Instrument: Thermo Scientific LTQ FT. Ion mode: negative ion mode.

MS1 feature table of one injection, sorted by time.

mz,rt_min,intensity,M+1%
739.342,37.15,3.1e4,-
1176.549,37.15,2.4e4,59
725.327,37.15,1.5e4,61
491.121,37.15,1.3e4,23
1282.526,37.15,7.8e3,77
1098.531,37.15,6.8e3,56
1062.554,37.15,6.5e3,61
568.073,37.15,5.9e3,-
727.384,37.15,5.0e3,-
1180.547,37.18,1.6e4,58
547.177,37.18,7.9e3,28
1405.655,37.18,6.0e3,64
349.106,37.18,5.4e3,-
416.091,37.21,1.0e4,-
286.950,37.21,1.0e4,-
419.230,37.21,8.5e3,-
921.272,37.21,8.4e3,-
288.947,37.21,6.6e3,-
603.281,37.21,5.8e3,36
1090.552,37.24,2.4e4,48
691.321,37.24,5.2e3,-
897.259,37.24,4.8e3,-
745.274,37.27,7.2e3,43
551.272,37.27,5.9e3,-
693.280,37.31,1.9e4,41
675.270,37.31,1.2e4,43
903.262,37.31,7.4e3,46
1092.526,37.33,1.1e4,69
577.158,37.33,8.5e3,-
861.214,37.33,6.9e3,38
891.298,37.36,2.0e4,45
740.345,37.36,1.1e4,-
1197.411,37.36,6.5e3,60
655.094,37.39,2.0e4,31
901.245,37.39,1.4e4,39
762.071,37.39,1.2e4,-
1112.510,37.39,6.7e3,86
839.207,37.39,5.6e3,-
569.132,37.39,4.8e3,-
868.226,37.41,2.5e4,44
